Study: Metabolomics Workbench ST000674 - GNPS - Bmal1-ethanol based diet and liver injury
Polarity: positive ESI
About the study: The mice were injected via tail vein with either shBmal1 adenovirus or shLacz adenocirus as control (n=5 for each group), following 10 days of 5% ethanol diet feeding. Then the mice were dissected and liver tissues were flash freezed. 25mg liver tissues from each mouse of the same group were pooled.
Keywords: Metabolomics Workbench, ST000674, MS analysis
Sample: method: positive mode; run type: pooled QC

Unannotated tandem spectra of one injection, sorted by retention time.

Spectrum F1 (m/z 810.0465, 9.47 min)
strong (>30%): 550.490 577.519 578.522
medium (5-30%): 549.487
weak (<5%): 88.114 184.071 792.694

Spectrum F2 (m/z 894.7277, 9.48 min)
strong (>30%): 577.519 894.724
medium (5-30%): 576.510 603.535 604.539 605.542 859.773 877.783
weak (<5%): 575.502 578.524 579.531 593.508 595.522 602.520 621.543 807.575

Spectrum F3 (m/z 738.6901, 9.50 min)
strong (>30%): 439.379 465.394 577.519
medium (5-30%): 437.362 467.410 493.424 549.488 605.549
weak (<5%): 521.456

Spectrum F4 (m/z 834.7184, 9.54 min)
strong (>30%): 575.502 834.717
medium (5-30%): 561.451 577.518 603.536 817.691

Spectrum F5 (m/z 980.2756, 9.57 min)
strong (>30%): 980.277
medium (5-30%): 281.051 355.070 429.088 503.107
weak (<5%): 147.067 207.031 221.085 267.000 295.102 341.017 369.121 415.036 655.497 963.252 963.729

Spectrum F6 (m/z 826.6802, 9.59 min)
strong (>30%): 826.684
medium (5-30%): 197.081 481.425 809.649
weak (<5%): 479.406 505.422 522.526 544.501 553.426 561.491 567.447 573.493 575.506 599.504 613.569 623.496 625.504 627.533 767.598 808.754 809.609 809.686

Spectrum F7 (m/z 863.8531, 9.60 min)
strong (>30%): 602.521 603.526 604.529
medium (5-30%): 88.113 549.485 550.490 551.503 552.505 564.468 575.501 576.507 577.507 578.517 601.517 605.541 606.547 758.734 762.596 846.718 863.847
weak (<5%): 590.482

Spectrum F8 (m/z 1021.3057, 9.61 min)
strong (>30%): 1021.301
weak (<5%): 59.063 74.102 101.103 102.130 326.245 658.603 986.792 986.820 986.847

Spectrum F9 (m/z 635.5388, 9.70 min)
strong (>30%): 369.353
medium (5-30%): 205.184 249.186 493.487
weak (<5%): 147.113 161.133 233.235 347.263 523.413 591.548 618.496

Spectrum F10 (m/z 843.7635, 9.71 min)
strong (>30%): 545.457 546.460 547.473 548.475 571.474 572.476 574.492 598.492 600.507 826.700
medium (5-30%): 261.222 337.274 520.444 543.440 544.445 573.489 576.508 597.488 599.503 602.522 626.523 808.690

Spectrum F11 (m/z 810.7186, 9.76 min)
strong (>30%): 184.073 551.502 810.716
medium (5-30%): 579.535
weak (<5%): 537.451 793.695

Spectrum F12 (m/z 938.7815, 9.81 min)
strong (>30%): 577.519 938.785
medium (5-30%): 88.113 601.518 603.536 627.535 639.497 665.514 903.745 921.755
weak (<5%): 339.291 575.504 625.520 679.567

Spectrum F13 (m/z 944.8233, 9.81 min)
strong (>30%): 599.502 647.503 927.745
medium (5-30%): 311.237 337.274 597.486 598.491 603.535 623.503 625.516 649.519
weak (<5%): 601.517 605.546 621.488 624.505 645.543 909.728

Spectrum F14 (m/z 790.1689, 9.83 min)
strong (>30%): 184.074 575.520
medium (5-30%): 185.070 491.412 517.418 517.437 549.473 551.494 551.518 577.519 577.545 649.489 649.511 756.563 772.529 772.556 772.574
weak (<5%): 125.005 547.476

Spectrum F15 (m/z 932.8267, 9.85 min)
strong (>30%): 599.505 633.544 635.505 915.741
medium (5-30%): 88.114 281.226 299.241 337.276 575.508 585.488 597.491 603.532 633.492 637.518 897.739 914.818
weak (<5%): 573.494 586.490 587.485 601.518 610.491 651.533

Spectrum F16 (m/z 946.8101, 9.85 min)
strong (>30%): 599.505 600.508 601.512 648.509 649.513 929.751
medium (5-30%): 311.239 338.279 603.530 625.511 647.502
weak (<5%): 293.228 312.243 337.275 598.493 624.510 646.495 647.562 650.522 651.526 911.742

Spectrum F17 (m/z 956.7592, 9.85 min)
strong (>30%): 938.836 956.773
medium (5-30%): 262.254 610.595 611.505 939.735
weak (<5%): 264.269 601.509 609.497 623.504 635.502 649.522 671.504 683.511 874.688 924.776

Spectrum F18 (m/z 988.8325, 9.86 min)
strong (>30%): 988.824
medium (5-30%): 88.114 599.505
weak (<5%): 88.080 116.143 313.273 623.503 625.510 627.540 643.520 649.526 651.538 653.537 667.532 675.534 677.545 971.645 971.667 971.775

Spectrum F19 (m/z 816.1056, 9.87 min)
strong (>30%): 184.073
medium (5-30%): 519.434 545.460 549.493 575.492 577.509
weak (<5%): 185.085 551.504 797.681

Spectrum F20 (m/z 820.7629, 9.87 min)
strong (>30%): 520.445 521.452 522.461 523.463 546.461 547.468 548.476 549.479 574.491 575.496 576.507 577.510 603.527 803.703
medium (5-30%): 519.441 545.458 550.490 551.493 573.489 602.521 604.538 605.541

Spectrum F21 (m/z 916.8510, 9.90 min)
strong (>30%): 88.114 603.532 604.537 605.541 899.760
medium (5-30%): 89.117 116.144 575.505 577.516 578.521 579.527 601.517 602.523 617.510 881.760
weak (<5%): 339.291 599.503 616.501 643.525

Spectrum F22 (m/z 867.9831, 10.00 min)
strong (>30%): 88.113 579.528 580.524 606.555 607.557 608.561
medium (5-30%): 89.117 523.477 547.493 565.479 577.519 578.521 593.510 594.504 605.538 605.566 850.770
weak (<5%): 116.141 535.462 568.494 578.550 594.454

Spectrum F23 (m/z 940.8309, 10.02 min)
strong (>30%): 940.824
medium (5-30%): 88.114 577.519 603.535 629.552
weak (<5%): 549.487 579.536 601.521 627.535 631.566 641.515 667.527 905.760 923.769

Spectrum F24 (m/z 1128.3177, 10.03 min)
strong (>30%): 1128.318
medium (5-30%): 281.051 355.070 429.088
weak (<5%): 207.031 221.085 266.996 295.106 341.019 369.122 415.039 503.109 625.525 649.512 651.160 1111.289

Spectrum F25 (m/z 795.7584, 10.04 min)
strong (>30%): 496.444 521.456 522.460 550.491 578.522
medium (5-30%): 495.441 523.471 524.475 549.488 552.507 577.519

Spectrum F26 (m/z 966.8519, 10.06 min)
strong (>30%): 88.114 575.501 577.518
medium (5-30%): 601.518 603.535 605.550 631.561 655.567 693.546 946.788 949.788
weak (<5%): 339.290 647.507 653.543 667.527 931.759

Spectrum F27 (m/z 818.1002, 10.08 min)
strong (>30%): 184.071 545.451
medium (5-30%): 185.077 551.502

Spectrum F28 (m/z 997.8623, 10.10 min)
strong (>30%): 649.516 650.521 651.531 652.537 980.775
medium (5-30%): 339.293 623.499 624.507 697.518 698.522 724.536
weak (<5%): 184.074 295.243 311.236 313.249 340.292

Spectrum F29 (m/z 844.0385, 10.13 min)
strong (>30%): 184.073 577.527
medium (5-30%): 264.266 547.467 576.490
weak (<5%): 88.110

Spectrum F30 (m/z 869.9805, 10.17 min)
strong (>30%): 782.579
medium (5-30%): 184.070 184.084 524.487 547.448 573.497 598.489 624.514 782.536 852.723
weak (<5%): 239.237 574.495 596.453 627.534

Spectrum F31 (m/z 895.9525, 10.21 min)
strong (>30%): 549.475 549.501 550.500 551.504 575.501 579.537 580.521 622.498 623.497 624.503 650.523 878.742
medium (5-30%): 88.114 184.077 311.230 550.473 551.533 574.492 576.520 595.475 599.500 599.518

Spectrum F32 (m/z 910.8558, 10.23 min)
strong (>30%): 577.519 589.519 611.503 637.519 893.759
medium (5-30%): 269.227 287.237 299.236 339.289 563.503 591.535 603.533 613.517 623.506 625.519 651.536 875.746 892.840
weak (<5%): 203.179 313.273 575.501 601.516

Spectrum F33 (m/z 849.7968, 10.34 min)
strong (>30%): 550.492 552.507 575.504 576.507 578.523
medium (5-30%): 549.488 551.503 577.520 603.535 604.539
weak (<5%): 832.747

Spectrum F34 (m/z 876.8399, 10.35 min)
strong (>30%): 575.503 576.506 577.510 578.521 579.525 602.522 603.525
medium (5-30%): 601.520 604.539 605.541 859.766
weak (<5%): 263.237 841.754

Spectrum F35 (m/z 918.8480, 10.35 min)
strong (>30%): 918.842
medium (5-30%): 88.113 613.892 614.894
weak (<5%): 575.500 576.506 577.518 578.516 601.524 602.521 603.529 604.537 605.545 612.884 615.896 858.761

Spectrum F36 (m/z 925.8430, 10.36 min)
strong (>30%): 577.519 578.523 603.534 604.538 626.522 908.778
medium (5-30%): 203.180 269.226 287.237 313.253 339.290 340.293 602.521 623.506 624.507 625.520 627.534 628.537 651.533 652.538 890.767
weak (<5%): 288.242

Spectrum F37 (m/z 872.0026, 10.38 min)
strong (>30%): 573.485 574.493 575.491 576.508 600.510 784.574 854.748
medium (5-30%): 184.070 550.481 571.485 576.486 578.525 599.496

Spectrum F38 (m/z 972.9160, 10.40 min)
strong (>30%): 88.114 116.144
medium (5-30%): 89.116 102.129 627.530
weak (<5%): 651.537

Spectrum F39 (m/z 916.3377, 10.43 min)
strong (>30%): 611.879 612.882 916.335
medium (5-30%): 577.514 601.515 603.529 613.894 616.539 617.541 618.552 627.528 900.806
weak (<5%): 59.062 602.508 602.528 605.542 610.877 615.532 619.555 633.637 883.776 899.780

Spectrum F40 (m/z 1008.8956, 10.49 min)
strong (>30%): 1008.895
medium (5-30%): 102.129 666.500
weak (<5%): 74.100 100.111 604.548 639.487 850.798

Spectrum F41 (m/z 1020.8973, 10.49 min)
strong (>30%): 1020.895
medium (5-30%): 88.113 577.520 1003.730
weak (<5%): 136.020 551.512 552.493 578.517 883.773 960.742 1003.685 1003.775

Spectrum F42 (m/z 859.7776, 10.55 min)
strong (>30%): 577.517 603.534 859.769
weak (<5%): 579.537

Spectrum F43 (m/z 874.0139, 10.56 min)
strong (>30%): 574.485 575.501 576.504 600.509 602.525 856.742
medium (5-30%): 552.500 573.481 577.503 577.548 578.519 599.502 601.521 604.526 758.578 786.602
weak (<5%): 245.228 577.513 601.486 603.552 838.729

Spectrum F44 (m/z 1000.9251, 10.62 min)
strong (>30%): 116.144 1000.915
medium (5-30%): 88.114
weak (<5%): 89.117

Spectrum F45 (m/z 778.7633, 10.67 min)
strong (>30%): 761.737
medium (5-30%): 239.238 743.623 778.765
weak (<5%): 255.234

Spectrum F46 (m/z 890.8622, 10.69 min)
strong (>30%): 577.519 591.532 603.533 617.550
medium (5-30%): 575.504 589.518 593.548 605.549 873.788
weak (<5%): 265.254

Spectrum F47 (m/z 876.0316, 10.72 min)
strong (>30%): 575.503 576.506 577.516 578.521 601.518 602.521
medium (5-30%): 603.532 604.537 858.756

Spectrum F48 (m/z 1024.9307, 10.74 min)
strong (>30%): 1024.919
medium (5-30%): 88.114
weak (<5%): 137.070 603.517 725.521

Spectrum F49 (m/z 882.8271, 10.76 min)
strong (>30%): 882.827
medium (5-30%): 579.522 580.529 581.534 582.542 583.548 607.555 608.560 609.562
weak (<5%): 577.525 578.523 605.560 606.550

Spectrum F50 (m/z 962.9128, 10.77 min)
strong (>30%): 962.903
medium (5-30%): 102.129
weak (<5%): 74.099 663.626 861.748 927.876 959.819

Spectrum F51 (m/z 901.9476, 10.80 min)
strong (>30%): 601.519 602.522 604.537
medium (5-30%): 578.521 603.534 884.778
weak (<5%): 628.542

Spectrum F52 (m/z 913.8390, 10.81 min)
strong (>30%): 563.537 564.541 603.532 629.549 631.568 896.818
medium (5-30%): 590.556 601.518 613.552 614.559 627.528 633.581 639.573 640.575 653.549 654.556 657.587 895.818 909.788
weak (<5%): 615.561 616.552 812.606

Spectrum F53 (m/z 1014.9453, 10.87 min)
strong (>30%): 1014.940
medium (5-30%): 102.129
weak (<5%): 88.114 603.534 935.810 997.859

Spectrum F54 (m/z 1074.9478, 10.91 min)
strong (>30%): 1074.959
medium (5-30%): 549.484 577.517 775.675 801.697 997.790
weak (<5%): 339.293 521.455 547.474 551.511 575.494 578.516 604.525 619.525 621.575 803.720 818.670 829.723 829.743 1027.851 1057.746 1057.927

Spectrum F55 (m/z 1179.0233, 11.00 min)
strong (>30%): 1179.025
medium (5-30%): 577.517 601.519 603.536 857.759 879.743 881.762 905.758 1161.992
weak (<5%): 287.235 575.500 593.516 597.484 599.501 625.521 627.539 831.756 855.744 877.731 883.767 907.766

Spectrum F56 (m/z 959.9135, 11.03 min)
strong (>30%): 603.534 604.537 632.569 659.596 660.598 662.615
medium (5-30%): 575.503 576.506 601.519 602.522 629.550 630.553 631.566 633.581 634.586 657.580 658.585 661.614 686.616 688.632 942.856
weak (<5%): 606.552

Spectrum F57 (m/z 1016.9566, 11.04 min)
strong (>30%): 1016.951
medium (5-30%): 102.128
weak (<5%): 74.098 88.113 100.116 603.526 667.593 669.613 671.630 695.606 695.648 719.626 957.727 989.847 999.873

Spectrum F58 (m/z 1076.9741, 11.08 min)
strong (>30%): 1076.965
medium (5-30%): 551.502 577.517 777.698 803.716 1059.935
weak (<5%): 521.453 523.469 547.480 549.489 575.504 578.519 579.530 603.535 604.530 605.537 805.729 820.697 999.767 999.811 1016.834 1029.844

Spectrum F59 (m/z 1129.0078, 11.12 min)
strong (>30%): 855.742 1129.008
medium (5-30%): 575.502 577.518 603.534 829.726 831.738 1111.978
weak (<5%): 549.487 573.489 599.502 601.518 827.713 857.758

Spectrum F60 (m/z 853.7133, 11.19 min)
strong (>30%): 853.724
medium (5-30%): 551.502 552.505 553.509 578.522 579.524 580.531
weak (<5%): 538.489 554.513 566.526 566.554 577.527 594.595 597.489 625.512 836.801

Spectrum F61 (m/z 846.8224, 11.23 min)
strong (>30%): 547.474 547.541 549.487 573.488 575.503
medium (5-30%): 545.526 549.562 573.558 575.580 577.524 601.517 759.566 829.724
weak (<5%): 184.070 603.544 788.612 829.799

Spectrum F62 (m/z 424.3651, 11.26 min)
strong (>30%): 239.147 407.336 424.361
medium (5-30%): 88.113 89.061 133.087 151.096 177.108 407.364
weak (<5%): 337.232

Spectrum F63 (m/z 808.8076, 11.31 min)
strong (>30%): 184.073 535.543 808.806
medium (5-30%): 749.512 773.619
weak (<5%): 185.077 257.250 507.515 563.576 625.506
